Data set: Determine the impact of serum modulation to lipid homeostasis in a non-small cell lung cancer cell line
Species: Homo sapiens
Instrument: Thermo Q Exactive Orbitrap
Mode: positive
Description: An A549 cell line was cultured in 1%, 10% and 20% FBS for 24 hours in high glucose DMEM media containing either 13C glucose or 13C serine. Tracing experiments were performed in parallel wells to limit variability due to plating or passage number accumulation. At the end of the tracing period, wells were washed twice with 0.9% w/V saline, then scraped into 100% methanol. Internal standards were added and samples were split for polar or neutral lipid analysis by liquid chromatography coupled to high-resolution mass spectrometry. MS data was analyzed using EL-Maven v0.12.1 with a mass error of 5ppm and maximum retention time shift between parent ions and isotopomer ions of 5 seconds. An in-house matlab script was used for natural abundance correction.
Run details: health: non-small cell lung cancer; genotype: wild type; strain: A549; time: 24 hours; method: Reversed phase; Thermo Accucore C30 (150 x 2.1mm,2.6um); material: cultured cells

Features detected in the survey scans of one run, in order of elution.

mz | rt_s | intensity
493.240 | 133 | 1.3e5
349.125 | 133 | 1.1e5
509.272 | 133 | 1.1e5
248.149 | 133 | 4.7e5
313.162 | 133 | 4.5e5
335.146 | 133 | 3.8e5
300.180 | 133 | 3.4e5
369.151 | 133 | 2.3e5
276.144 | 133 | 2.3e5
388.196 | 133 | 1.8e5
305.135 | 133 | 1.8e5
225.112 | 133 | 1.6e5
246.133 | 133 | 1.5e5
306.154 | 133 | 1.5e5
464.248 | 133 | 1.5e5
368.175 | 133 | 1.4e5
229.107 | 133 | 1.3e5
374.180 | 133 | 1.2e5
347.146 | 133 | 1.2e5
428.227 | 133 | 1.1e5
210.050 | 133 | 1.1e5
281.135 | 134 | 5.4e5
327.141 | 134 | 4.0e5
299.146 | 134 | 3.7e5
393.188 | 134 | 3.2e5
329.156 | 134 | 3.1e5
453.245 | 134 | 2.1e5
311.183 | 134 | 2.0e5
362.180 | 134 | 1.8e5
255.120 | 134 | 1.6e5
398.186 | 134 | 1.1e5
348.201 | 134 | 7.0e5
392.227 | 134 | 6.9e5
311.089 | 134 | 5.9e5
269.136 | 134 | 4.5e5
321.130 | 134 | 4.0e5
390.212 | 134 | 3.9e5
286.164 | 134 | 3.1e5
277.104 | 134 | 3.1e5
319.194 | 134 | 2.8e5
278.159 | 134 | 2.6e5
297.169 | 134 | 2.4e5
416.227 | 134 | 2.4e5
372.201 | 134 | 2.2e5
265.111 | 134 | 2.1e5
215.127 | 134 | 1.7e5
259.154 | 134 | 1.6e5
221.117 | 134 | 1.6e5
281.095 | 134 | 1.5e5
275.168 | 134 | 1.5e5
342.160 | 134 | 1.4e5
273.133 | 134 | 1.3e5
457.204 | 134 | 1.3e5
328.175 | 134 | 1.3e5
357.151 | 134 | 1.2e5
471.219 | 134 | 1.1e5
381.188 | 135 | 1.0e6
367.172 | 135 | 9.4e5
339.141 | 135 | 7.8e5
295.151 | 135 | 7.1e5
304.175 | 135 | 6.9e5
399.198 | 135 | 6.9e5
262.164 | 135 | 5.9e5
369.131 | 135 | 5.1e5
360.201 | 135 | 4.7e5
404.227 | 135 | 4.6e5
292.175 | 135 | 4.5e5
358.222 | 135 | 4.3e5
343.172 | 135 | 4.3e5
357.188 | 135 | 3.8e5
257.138 | 135 | 3.2e5
483.256 | 135 | 2.9e5
241.143 | 135 | 2.7e5
285.130 | 135 | 2.5e5
439.193 | 135 | 2.1e5
367.115 | 135 | 2.1e5
209.117 | 135 | 2.0e5
255.122 | 135 | 2.0e5
301.164 | 135 | 1.9e5
343.209 | 135 | 1.8e5
408.222 | 135 | 1.7e5
425.178 | 135 | 1.6e5
318.154 | 135 | 1.6e5
344.170 | 135 | 1.5e5
342.191 | 135 | 1.5e5
215.125 | 135 | 1.4e5
223.094 | 135 | 1.4e5
338.165 | 135 | 1.4e5
411.162 | 135 | 1.3e5
546.327 | 135 | 1.3e5
338.217 | 135 | 1.3e5
391.209 | 135 | 1.2e5
225.109 | 135 | 1.1e5
341.099 | 136 | 9.3e5
425.214 | 136 | 6.9e5
397.183 | 136 | 6.3e5
327.177 | 136 | 5.3e5
385.183 | 136 | 5.2e5
423.198 | 136 | 4.0e5
457.240 | 136 | 3.3e5
291.120 | 136 | 2.7e5
467.225 | 136 | 2.5e5
385.220 | 136 | 2.3e5
323.125 | 136 | 2.3e5
421.219 | 136 | 2.2e5
401.214 | 136 | 2.2e5
379.209 | 136 | 2.1e5
279.159 | 136 | 2.1e5
391.172 | 136 | 1.9e5
497.235 | 136 | 1.8e5
413.177 | 136 | 1.6e5
293.172 | 136 | 1.6e5
387.198 | 136 | 1.6e5
267.156 | 136 | 1.5e5
449.214 | 136 | 1.3e5
465.209 | 136 | 1.3e5
419.203 | 136 | 1.3e5
258.133 | 136 | 1.2e5
418.206 | 136 | 1.2e5
463.229 | 136 | 1.2e5
387.235 | 136 | 1.1e5
339.177 | 136 | 5.5e5
439.230 | 136 | 4.9e5
365.193 | 136 | 4.9e5
411.198 | 136 | 4.9e5
353.136 | 136 | 4.6e5
407.203 | 136 | 3.2e5
258.169 | 136 | 3.2e5
395.146 | 136 | 2.8e5
253.141 | 136 | 2.2e5
256.154 | 136 | 2.0e5
478.264 | 136 | 1.8e5
504.280 | 136 | 1.6e5
405.188 | 136 | 1.6e5
425.251 | 136 | 1.5e5
451.193 | 136 | 1.5e5
249.109 | 136 | 1.3e5
441.152 | 136 | 1.2e5
661.245 | 136 | 1.2e5
265.140 | 136 | 1.2e5
541.298 | 136 | 1.2e5
443.167 | 136 | 1.1e5
303.199 | 136 | 1.1e5
311.146 | 137 | 1.1e6
376.233 | 137 | 9.5e5
369.188 | 137 | 7.5e5
383.204 | 137 | 6.9e5
355.172 | 137 | 6.3e5
351.177 | 137 | 5.8e5
276.180 | 137 | 5.1e5
395.204 | 137 | 5.0e5
295.094 | 137 | 4.2e5
353.193 | 137 | 4.0e5
307.151 | 137 | 3.8e5
413.214 | 137 | 3.5e5
437.214 | 137 | 3.5e5
321.167 | 137 | 3.5e5
346.185 | 137 | 3.5e5
349.162 | 137 | 3.2e5
453.209 | 137 | 3.1e5
332.170 | 137 | 3.1e5
427.230 | 137 | 3.1e5
376.196 | 137 | 3.0e5
381.131 | 137 | 2.6e5
425.157 | 137 | 2.6e5
469.240 | 137 | 2.4e5
337.104 | 137 | 2.3e5
513.266 | 137 | 2.2e5
335.183 | 137 | 2.1e5
488.285 | 137 | 2.1e5
497.271 | 137 | 2.1e5
263.124 | 137 | 1.9e5
460.253 | 137 | 1.9e5
260.185 | 137 | 1.8e5
420.222 | 137 | 1.8e5
615.403 | 137 | 1.7e5
365.136 | 137 | 1.7e5
465.245 | 137 | 1.6e5
353.099 | 137 | 1.6e5
555.277 | 137 | 1.4e5
381.225 | 137 | 1.4e5
403.172 | 137 | 1.4e5
319.151 | 137 | 1.4e5
431.167 | 137 | 1.3e5
466.264 | 137 | 1.2e5
361.162 | 137 | 1.2e5
527.282 | 137 | 1.2e5
241.107 | 137 | 1.1e5
429.152 | 137 | 1.1e5
339.120 | 137 | 8.3e5
383.167 | 137 | 5.4e5
327.120 | 137 | 5.0e5
309.167 | 137 | 4.8e5
448.254 | 137 | 4.7e5
413.157 | 137 | 4.6e5
330.191 | 137 | 4.4e5
441.209 | 137 | 4.2e5
306.191 | 137 | 3.5e5
363.177 | 137 | 3.4e5
434.238 | 137 | 3.3e5
227.127 | 137 | 3.2e5
441.245 | 137 | 3.0e5
359.146 | 137 | 2.8e5
309.109 | 137 | 2.7e5
244.154 | 137 | 2.7e5
271.154 | 137 | 2.7e5
283.151 | 137 | 2.6e5
409.162 | 137 | 2.5e5
443.225 | 137 | 2.2e5
213.112 | 137 | 2.1e5
471.256 | 137 | 1.9e5
229.143 | 137 | 1.8e5
337.141 | 137 | 1.8e5
446.238 | 137 | 1.8e5
458.274 | 137 | 1.8e5
377.193 | 137 | 1.7e5
324.149 | 137 | 1.6e5
231.122 | 137 | 1.6e5
287.149 | 137 | 1.5e5
490.264 | 137 | 1.5e5
518.295 | 137 | 1.5e5
273.167 | 137 | 1.5e5
371.167 | 137 | 1.4e5
455.261 | 137 | 1.4e5
406.207 | 137 | 1.4e5
451.172 | 137 | 1.3e5
235.133 | 137 | 1.3e5
393.130 | 137 | 1.2e5
323.089 | 137 | 1.2e5
351.214 | 137 | 1.2e5
437.157 | 137 | 1.1e5
288.180 | 138 | 5.3e5
296.065 | 138 | 3.0e5
283.094 | 138 | 2.7e5
490.301 | 138 | 2.7e5
380.227 | 138 | 2.3e5
315.180 | 138 | 2.2e5
451.230 | 138 | 2.1e5
314.196 | 138 | 2.0e5
414.248 | 138 | 1.9e5
467.261 | 138 | 1.7e5
539.282 | 138 | 1.3e5
307.094 | 138 | 1.3e5
499.287 | 138 | 1.3e5
287.185 | 138 | 1.2e5
333.167 | 138 | 1.1e5
332.206 | 139 | 6.8e5
374.217 | 139 | 5.5e5
455.224 | 139 | 4.2e5
371.146 | 139 | 3.7e5
367.151 | 139 | 3.7e5
325.105 | 139 | 3.6e5
344.206 | 139 | 3.5e5
462.269 | 139 | 3.1e5
386.217 | 139 | 2.8e5
297.169 | 139 | 2.4e5
499.251 | 139 | 2.2e5
474.269 | 139 | 2.2e5
351.120 | 139 | 2.2e5
364.196 | 139 | 2.1e5
299.075 | 139 | 2.1e5
432.222 | 139 | 1.7e5
385.125 | 139 | 1.3e5
264.144 | 139 | 1.3e5
433.262 | 139 | 1.2e5
320.206 | 139 | 8.0e5
355.115 | 139 | 5.9e5
360.238 | 139 | 5.4e5
313.104 | 139 | 3.7e5
409.219 | 139 | 3.6e5
434.274 | 139 | 3.6e5
397.219 | 139 | 3.3e5
297.109 | 139 | 2.6e5
423.235 | 139 | 2.6e5
481.240 | 139 | 2.5e5
371.204 | 139 | 2.5e5
299.185 | 139 | 2.1e5
223.133 | 139 | 1.9e5
345.130 | 139 | 1.7e5
285.109 | 139 | 1.5e5
483.219 | 139 | 1.2e5
302.196 | 140 | 7.1e5
341.195 | 140 | 2.9e5
367.209 | 140 | 2.8e5
373.162 | 140 | 2.5e5
444.258 | 140 | 2.3e5
245.138 | 140 | 2.0e5
435.198 | 140 | 1.8e5
415.230 | 140 | 1.7e5
532.311 | 140 | 1.6e5
349.199 | 140 | 1.3e5
457.203 | 140 | 1.2e5
479.261 | 140 | 1.2e5
476.248 | 140 | 1.2e5
407.146 | 140 | 1.1e5
411.141 | 140 | 2.1e5
323.184 | 140 | 2.0e5
400.232 | 140 | 1.8e5
417.188 | 140 | 1.4e5
485.272 | 140 | 1.3e5
422.238 | 141 | 1.7e5
502.300 | 141 | 1.4e5
378.248 | 141 | 3.2e5
430.243 | 141 | 2.8e5
311.185 | 141 | 2.4e5
269.078 | 141 | 2.0e5
225.112 | 141 | 1.7e5
356.206 | 141 | 1.6e5
511.230 | 141 | 1.5e5
397.126 | 141 | 1.5e5
548.306 | 141 | 1.3e5
427.172 | 142 | 3.2e5
285.169 | 142 | 2.9e5
316.211 | 142 | 2.8e5
322.185 | 142 | 2.4e5
211.133 | 142 | 2.3e5
301.104 | 142 | 1.8e5
299.089 | 142 | 1.8e5
400.269 | 142 | 1.4e5
331.190 | 142 | 1.3e5
336.201 | 143 | 1.0e6
418.243 | 143 | 5.5e5
415.172 | 143 | 5.3e5
283.153 | 143 | 2.7e5
469.183 | 143 | 2.5e5
452.249 | 143 | 2.4e5
372.238 | 143 | 2.2e5
253.143 | 143 | 2.0e5
411.235 | 143 | 1.7e5
281.175 | 143 | 1.6e5
467.204 | 143 | 1.5e5
408.259 | 143 | 1.5e5
289.164 | 143 | 1.4e5
459.198 | 143 | 1.4e5
253.180 | 143 | 1.4e5
398.165 | 143 | 1.1e5
431.204 | 143 | 1.1e5
423.141 | 143 | 1.1e5
385.162 | 143 | 4.4e5
436.254 | 143 | 4.0e5
311.125 | 143 | 3.2e5
453.188 | 143 | 2.7e5
294.191 | 143 | 1.8e5
437.193 | 143 | 1.7e5
455.167 | 143 | 1.6e5
399.236 | 143 | 1.5e5
340.123 | 143 | 1.4e5
337.199 | 143 | 1.4e5
481.219 | 143 | 1.3e5
494.295 | 143 | 1.3e5
393.167 | 143 | 1.2e5
497.214 | 144 | 2.0e5
383.182 | 144 | 1.6e5
516.316 | 144 | 1.4e5
562.322 | 144 | 1.2e5
457.183 | 144 | 3.8e5
413.120 | 144 | 3.6e5
416.264 | 144 | 3.5e5
471.199 | 144 | 3.2e5
370.222 | 144 | 1.2e5
337.204 | 144 | 1.1e5
383.146 | 145 | 8.3e5
476.285 | 145 | 4.9e5
315.120 | 145 | 3.6e5
411.177 | 145 | 3.0e5
350.217 | 145 | 3.0e5
355.151 | 145 | 2.9e5
325.141 | 145 | 2.1e5
473.214 | 145 | 2.0e5
329.195 | 145 | 1.8e5
439.209 | 145 | 1.5e5
251.164 | 145 | 1.4e5
283.190 | 145 | 1.3e5
271.190 | 145 | 1.3e5
428.264 | 145 | 1.3e5
351.156 | 145 | 1.2e5
328.211 | 145 | 1.2e5
357.131 | 146 | 9.8e5
341.136 | 146 | 6.5e5
397.162 | 146 | 6.3e5
441.188 | 146 | 5.1e5
401.157 | 146 | 4.5e5
404.264 | 146 | 3.8e5
381.167 | 146 | 3.5e5
304.211 | 146 | 3.4e5
439.172 | 146 | 2.8e5
423.177 | 146 | 2.4e5
430.279 | 146 | 1.7e5
550.322 | 146 | 1.7e5
473.178 | 146 | 1.7e5
272.185 | 146 | 1.7e5
265.143 | 146 | 1.5e5
377.236 | 146 | 1.5e5
485.214 | 146 | 1.4e5
355.211 | 146 | 1.4e5
393.224 | 146 | 1.2e5
225.148 | 146 | 1.1e5
346.222 | 146 | 8.4e5
432.259 | 146 | 6.2e5
420.259 | 146 | 5.8e5
